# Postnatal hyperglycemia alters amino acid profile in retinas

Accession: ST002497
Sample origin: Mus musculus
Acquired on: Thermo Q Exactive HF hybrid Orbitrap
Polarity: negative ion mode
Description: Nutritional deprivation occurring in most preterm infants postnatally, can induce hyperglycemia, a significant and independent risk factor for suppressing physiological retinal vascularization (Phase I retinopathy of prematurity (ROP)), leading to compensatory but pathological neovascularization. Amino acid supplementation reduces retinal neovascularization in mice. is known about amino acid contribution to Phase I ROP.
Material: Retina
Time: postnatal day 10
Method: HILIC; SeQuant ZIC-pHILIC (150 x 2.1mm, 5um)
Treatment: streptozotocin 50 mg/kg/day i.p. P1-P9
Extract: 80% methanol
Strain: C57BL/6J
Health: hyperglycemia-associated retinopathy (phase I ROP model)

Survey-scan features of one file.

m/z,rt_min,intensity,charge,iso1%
156.942,22.08,1.8e5,-,-
94.992,23.76,2.9e5,-,-
347.885,24.49,4.8e5,1,5
612.797,24.49,2.1e5,-,-
367.882,24.51,4.0e5,-,-
506.832,24.51,1.8e5,-,-
162.959,24.53,9.3e6,-,-
228.931,24.53,5.1e6,1,2
188.938,24.53,5.0e6,1,2
144.974,24.53,4.7e6,-,-
166.956,24.53,4.5e6,1,2
122.966,24.53,4.4e6,1,1
184.967,24.53,3.3e6,1,2
294.903,24.53,1.7e6,1,3
334.896,24.53,1.2e6,-,-
400.867,24.53,1.2e6,1,5
206.949,24.53,7.0e5,-,-
268.924,24.53,6.6e5,1,3
272.921,24.53,5.9e5,1,4
440.860,24.53,2.2e5,-,-
100.984,24.55,1.4e7,1,1
80.011,24.55,1.5e6,1,2
140.977,24.55,8.6e5,-,-
96.987,24.55,5.4e5,-,-
124.000,24.55,2.6e5,1,3
356.904,24.55,2.1e5,1,6
145.982,24.58,2.4e5,-,-
250.939,24.58,1.8e5,-,-
244.905,24.89,2.5e5,1,3
204.912,24.91,5.7e5,1,2
138.940,25.01,5.4e5,-,-
182.930,25.05,6.7e5,-,-
220.886,25.17,1.0e6,1,3
116.936,25.34,1.9e5,-,-
200.902,25.36,1.3e6,-,-
360.862,25.36,4.1e5,1,7
262.903,25.36,3.2e5,-,-
276.853,25.36,3.0e5,-,-
116.958,25.38,1.9e7,1,1
160.948,25.38,1.6e7,1,2
236.861,25.38,1.3e7,1,2
139.974,25.38,1.1e7,1,3
198.904,25.38,9.1e6,-,-
95.984,25.38,4.4e6,-,-
154.914,25.38,3.0e6,1,1
398.817,25.38,1.2e6,1,5
119.000,25.38,5.3e5,-,-
536.730,25.38,3.2e5,1,10
512.685,25.38,2.0e5,-,-
210.881,25.38,1.9e5,-,-
240.857,25.38,1.8e5,-,-
336.817,25.40,3.0e6,1,4
260.905,25.40,2.2e6,-,-
298.861,25.40,2.2e6,1,4
292.827,25.40,1.8e6,-,-
436.773,25.40,1.2e6,-,-
374.773,25.40,9.7e5,1,4
177.930,25.40,9.3e5,-,-
216.915,25.40,6.1e5,1,3
294.825,25.40,4.7e5,1,3
438.771,25.40,4.1e5,1,5
498.774,25.40,3.4e5,1,8
430.739,25.40,2.5e5,-,-
320.843,25.40,2.0e5,-,-
72.968,25.42,1.9e6,-,-
254.871,25.42,3.6e5,1,3
97.983,25.42,2.6e5,-,-
474.729,25.42,2.5e5,1,7
116.981,25.42,1.9e5,-,-
199.908,25.46,1.8e5,-,-
116.981,25.49,1.9e5,-,-
204.913,26.29,2.1e5,1,3
